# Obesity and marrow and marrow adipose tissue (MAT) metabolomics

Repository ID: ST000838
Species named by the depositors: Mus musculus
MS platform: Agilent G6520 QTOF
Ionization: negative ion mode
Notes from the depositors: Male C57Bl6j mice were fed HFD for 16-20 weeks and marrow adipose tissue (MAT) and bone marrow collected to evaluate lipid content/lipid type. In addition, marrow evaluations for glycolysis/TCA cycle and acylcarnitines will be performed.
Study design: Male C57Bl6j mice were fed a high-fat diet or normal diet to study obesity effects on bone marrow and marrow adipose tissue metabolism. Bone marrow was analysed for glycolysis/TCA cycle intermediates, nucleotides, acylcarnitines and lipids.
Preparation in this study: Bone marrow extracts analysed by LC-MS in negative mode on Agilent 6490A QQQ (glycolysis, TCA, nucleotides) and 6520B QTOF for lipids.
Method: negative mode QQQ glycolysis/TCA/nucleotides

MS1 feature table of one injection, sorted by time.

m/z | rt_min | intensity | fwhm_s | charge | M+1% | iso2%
257.929 | 5.58 | 9.1e2 | 12 | - | - | -
502.253 | 5.58 | 8.7e2 | 30 | - | - | -
253.022 | 5.60 | 1.2e3 | 20 | - | - | -
299.203 | 5.60 | 1.0e3 | 87 | - | - | -
233.107 | 5.60 | 8.2e2 | 8 | - | - | -
347.091 | 5.62 | 1.0e3 | 13 | - | - | -
157.087 | 5.62 | 8.5e2 | 10 | - | - | -
346.922 | 5.62 | 8.4e2 | 5 | - | - | -
217.030 | 5.62 | 8.0e2 | 31 | - | - | -
250.039 | 5.63 | 1.1e3 | 5 | - | - | -
341.034 | 5.63 | 1.1e3 | 48 | - | - | -
330.922 | 5.65 | 2.2e3 | 75 | - | - | -
228.164 | 5.67 | 1.7e3 | 7 | - | - | -
332.861 | 5.67 | 1.7e3 | 7 | - | - | -
330.865 | 5.67 | 1.4e3 | 7 | - | - | -
180.992 | 5.67 | 1.2e3 | 73 | - | - | -
347.088 | 5.68 | 9.5e2 | 8 | - | - | -
285.103 | 5.70 | 1.9e3 | 109 | - | - | -
488.273 | 5.72 | 7.9e2 | 12 | - | - | -
241.220 | 5.73 | 1.1e3 | 102 | - | - | -
255.824 | 5.75 | 8.4e2 | 28 | - | - | -
119.020 | 5.76 | 1.7e3 | 35 | - | - | -
263.058 | 5.76 | 1.2e3 | 13 | - | - | -
321.158 | 5.76 | 9.2e2 | 11 | - | - | -
501.266 | 5.76 | 8.9e2 | 35 | - | - | -
345.095 | 5.78 | 2.1e3 | 10 | - | - | -
209.069 | 5.78 | 1.3e3 | 59 | - | - | -
292.894 | 5.80 | 2.1e3 | 234 | 1 | 30 | -
330.978 | 5.81 | 1.3e3 | 17 | - | - | -
259.119 | 5.81 | 1.3e3 | 9 | - | - | -
263.110 | 5.81 | 1.2e3 | 10 | - | - | -
145.052 | 5.81 | 1.2e3 | 8 | - | - | -
198.957 | 5.81 | 7.9e2 | 30 | - | - | -
305.161 | 5.83 | 1.5e3 | 31 | - | - | -
241.217 | 5.83 | 1.0e3 | 10 | - | - | -
152.003 | 5.85 | 9.1e2 | 7 | - | - | -
253.019 | 5.88 | 9.8e2 | 21 | - | - | -
257.927 | 5.88 | 7.9e2 | 10 | - | - | -
487.284 | 5.90 | 1.2e3 | 30 | - | - | -
214.145 | 5.91 | 1.3e3 | 9 | - | - | -
331.100 | 5.91 | 1.3e3 | 33 | - | - | -
280.985 | 5.96 | 1.1e3 | 57 | - | - | -
624.325 | 5.96 | 9.6e2 | 12 | - | - | -
341.040 | 5.98 | 1.1e3 | 11 | - | - | -
327.019 | 6.00 | 1.8e3 | 5 | - | - | -
502.255 | 6.01 | 8.4e2 | 11 | - | - | -
470.259 | 6.01 | 8.3e2 | 21 | - | - | -
489.282 | 6.03 | 9.3e2 | 20 | - | - | -
177.043 | 6.05 | 1.6e3 | 78 | - | - | -
327.024 | 6.06 | 1.6e3 | 11 | - | - | -
275.107 | 6.06 | 1.2e3 | 19 | - | - | -
143.073 | 6.08 | 1.0e3 | 11 | - | - | -
161.012 | 6.08 | 8.2e2 | 13 | - | - | -
461.271 | 6.10 | 8.4e2 | 41 | - | - | -
268.904 | 6.13 | 1.1e3 | 33 | - | - | -
297.036 | 6.13 | 8.6e2 | 7 | 1 | 26 | -
227.104 | 6.15 | 8.7e2 | 10 | - | - | -
259.926 | 6.15 | 8.2e2 | 4 | - | - | -
263.060 | 6.18 | 1.6e3 | 16 | - | - | -
250.045 | 6.18 | 1.3e3 | 23 | - | - | -
119.022 | 6.21 | 1.4e3 | 20 | - | - | -
388.135 | 6.21 | 1.1e3 | 86 | - | - | -
275.112 | 6.21 | 9.8e2 | 13 | - | - | -
310.904 | 6.23 | 1.9e3 | 186 | - | - | -
174.957 | 6.26 | 1.8e3 | 313 | - | - | -
128.034 | 6.26 | 1.0e3 | 66 | - | - | -
280.985 | 6.28 | 9.5e2 | 33 | - | - | -
262.069 | 6.31 | 1.1e3 | 23 | - | - | -
253.017 | 6.31 | 9.7e2 | 12 | - | - | -
198.956 | 6.33 | 1.0e3 | 23 | - | - | -
311.910 | 6.35 | 9.3e2 | 10 | - | - | -
396.868 | 6.35 | 8.4e2 | 63 | - | - | -
389.121 | 6.36 | 1.1e3 | 50 | - | - | -
326.025 | 6.36 | 1.0e3 | 60 | - | - | -
115.042 | 6.38 | 1.1e3 | 9 | - | - | -
212.932 | 6.39 | 8.9e2 | 32 | - | - | -
529.286 | 6.39 | 8.4e2 | 33 | - | - | -
487.283 | 6.41 | 1.7e3 | 108 | - | - | -
253.222 | 6.41 | 8.4e2 | 36 | - | - | -
335.905 | 6.43 | 1.1e3 | 22 | - | - | -
517.277 | 6.43 | 8.7e2 | 8 | - | - | -
259.924 | 6.44 | 1.4e3 | 15 | - | - | -
388.136 | 6.44 | 1.4e3 | 35 | - | - | -
503.275 | 6.44 | 1.0e3 | 62 | - | - | -
472.247 | 6.44 | 9.7e2 | 25 | - | - | -
265.152 | 6.44 | 9.2e2 | 11 | - | - | -
314.909 | 6.46 | 2.2e3 | 22 | - | - | -
365.032 | 6.46 | 1.3e3 | 18 | 1 | 32 | -
318.072 | 6.46 | 9.3e2 | 25 | - | - | -
329.096 | 6.48 | 1.8e3 | 130 | - | - | -
356.998 | 6.48 | 1.8e3 | 40 | - | - | -
332.920 | 6.48 | 1.6e3 | 21 | - | - | -
211.934 | 6.48 | 1.3e3 | 81 | - | - | -
212.933 | 6.48 | 1.1e3 | 43 | - | - | -
245.153 | 6.49 | 1.8e3 | 10 | - | - | -
263.058 | 6.49 | 1.7e3 | 92 | - | - | -
162.079 | 6.49 | 1.5e3 | 9 | - | - | -
209.067 | 6.49 | 1.4e3 | 30 | - | - | -
470.258 | 6.49 | 1.0e3 | 21 | - | - | -
460.972 | 6.49 | 8.3e2 | 10 | - | - | -
276.053 | 6.51 | 2.1e3 | 61 | - | - | -
313.912 | 6.51 | 1.5e3 | 31 | - | - | -
263.061 | 6.51 | 1.5e3 | 14 | - | - | -
297.032 | 6.51 | 1.5e3 | 21 | - | - | -
331.103 | 6.51 | 1.3e3 | 40 | - | - | -
276.935 | 6.51 | 1.1e3 | 34 | - | - | -
337.899 | 6.51 | 1.1e3 | 11 | - | - | -
135.896 | 6.51 | 9.0e2 | 15 | - | - | -
251.034 | 6.51 | 8.9e2 | 8 | - | - | -
262.065 | 6.51 | 8.8e2 | 27 | - | - | -
401.008 | 6.51 | 8.5e2 | 12 | - | - | -
331.097 | 6.53 | 1.3e3 | 12 | - | - | -
257.930 | 6.53 | 1.3e3 | 38 | - | - | -
311.913 | 6.53 | 1.2e3 | 67 | - | - | -
317.096 | 6.53 | 9.6e2 | 20 | - | - | -
360.144 | 6.53 | 8.9e2 | 21 | - | - | -
136.894 | 6.54 | 1.9e3 | 152 | - | - | -
265.148 | 6.54 | 1.3e3 | 75 | - | - | -
389.023 | 6.54 | 1.0e3 | 21 | - | - | -
587.350 | 6.54 | 8.4e2 | 58 | - | - | -
289.915 | 6.61 | 8.6e2 | 12 | - | - | -
253.018 | 6.63 | 1.1e3 | 25 | - | - | -
327.019 | 6.68 | 1.6e3 | 6 | - | - | -
275.107 | 6.68 | 1.0e3 | 43 | - | - | -
289.912 | 6.71 | 1.3e3 | 71 | - | - | -
209.069 | 6.71 | 1.3e3 | 39 | - | - | -
284.270 | 6.73 | 1.7e3 | 406 | - | - | -
290.909 | 6.73 | 1.0e3 | 30 | - | - | -
326.024 | 6.76 | 1.1e3 | 25 | - | - | -
330.978 | 6.79 | 1.5e3 | 49 | - | - | -
293.181 | 6.79 | 8.2e2 | 32 | - | - | -
280.990 | 6.81 | 8.8e2 | 10 | - | - | -
253.219 | 6.81 | 8.6e2 | 28 | - | - | -
272.887 | 6.84 | 1.0e3 | 74 | - | - | -
372.138 | 6.84 | 9.9e2 | 63 | - | - | -
489.279 | 6.84 | 7.9e2 | 22 | - | - | -
318.065 | 6.86 | 8.5e2 | 7 | - | - | -
119.021 | 6.89 | 1.5e3 | 108 | - | - | -
268.904 | 6.89 | 1.3e3 | 73 | - | - | -
486.254 | 6.89 | 9.7e2 | 45 | - | - | -
290.910 | 6.94 | 9.7e2 | 34 | - | - | -
403.000 | 6.94 | 8.0e2 | 82 | - | - | -
281.251 | 6.96 | 1.4e3 | 59 | - | - | -
289.913 | 6.98 | 1.1e3 | 27 | - | - | -
276.937 | 6.99 | 9.4e2 | 24 | - | - | -
177.043 | 7.04 | 1.7e3 | 92 | - | - | -
389.126 | 7.04 | 9.6e2 | 20 | - | - | -
366.890 | 7.06 | 1.4e3 | 54 | - | - | -
311.172 | 7.07 | 1.1e3 | 45 | - | - | -
503.272 | 7.09 | 7.9e2 | 16 | - | - | -
330.087 | 7.14 | 8.3e2 | 44 | - | - | -
331.103 | 7.16 | 1.1e3 | 13 | - | - | -
250.042 | 7.19 | 1.6e3 | 80 | - | - | -
281.248 | 7.19 | 1.2e3 | 7 | - | - | -
332.923 | 7.19 | 9.5e2 | 10 | - | - | -
470.258 | 7.21 | 8.8e2 | 64 | - | - | -
171.139 | 7.22 | 1.3e3 | 57 | - | - | -
250.983 | 7.24 | 1.5e3 | 141 | - | - | -
318.063 | 7.24 | 8.6e2 | 8 | - | - | -
365.033 | 7.24 | 8.1e2 | 51 | - | - | -
341.036 | 7.27 | 1.5e3 | 89 | - | - | -
421.228 | 7.27 | 8.5e2 | 58 | - | - | -
297.029 | 7.29 | 1.1e3 | 9 | - | - | -
290.909 | 7.29 | 1.0e3 | 7 | - | - | -
347.091 | 7.31 | 1.7e3 | 146 | - | - | -
389.125 | 7.31 | 1.4e3 | 9 | - | - | -
265.149 | 7.31 | 8.8e2 | 43 | - | - | -
304.066 | 7.32 | 1.2e3 | 85 | - | - | -
290.071 | 7.34 | 7.9e2 | 41 | - | - | -
285.103 | 7.36 | 2.0e3 | 164 | - | - | -
180.992 | 7.39 | 1.2e3 | 100 | - | - | -
311.171 | 7.42 | 9.6e2 | 34 | - | - | -
275.109 | 7.42 | 8.7e2 | 14 | - | - | -
331.103 | 7.44 | 1.6e3 | 67 | - | - | -
209.068 | 7.44 | 1.3e3 | 67 | - | - | -
495.046 | 7.46 | 1.4e3 | 15 | - | - | -
501.267 | 7.47 | 9.3e2 | 5 | - | - | -
438.093 | 7.49 | 1.9e3 | 17 | - | - | -
304.069 | 7.49 | 1.0e3 | 7 | - | - | -
275.055 | 7.49 | 9.1e2 | 19 | - | - | -
212.933 | 7.49 | 9.0e2 | 16 | - | - | -
233.001 | 7.51 | 1.8e3 | 12 | - | - | -
250.046 | 7.52 | 1.3e3 | 17 | - | - | -
140.037 | 7.52 | 1.0e3 | 15 | - | - | -
326.024 | 7.57 | 1.1e3 | 29 | - | - | -
486.254 | 7.57 | 8.0e2 | 76 | - | - | -
137.035 | 7.61 | 8.3e2 | 42 | - | - | -
299.204 | 7.62 | 8.2e2 | 33 | - | - | -
470.258 | 7.64 | 8.6e2 | 42 | - | - | -
330.085 | 7.66 | 8.3e2 | 18 | - | - | -
311.911 | 7.66 | 8.1e2 | 19 | - | - | -
277.054 | 7.66 | 8.0e2 | 13 | - | - | -
164.839 | 7.67 | 1.0e3 | 62 | - | - | -
389.123 | 7.69 | 1.3e3 | 20 | - | - | -
317.095 | 7.69 | 9.8e2 | 11 | - | - | -
388.136 | 7.70 | 1.2e3 | 38 | - | - | -
251.038 | 7.70 | 8.6e2 | 18 | - | - | -
280.985 | 7.72 | 1.3e3 | 57 | - | - | -
233.042 | 7.74 | 1.0e3 | 10 | - | - | -
288.070 | 7.77 | 1.8e3 | 160 | - | - | -
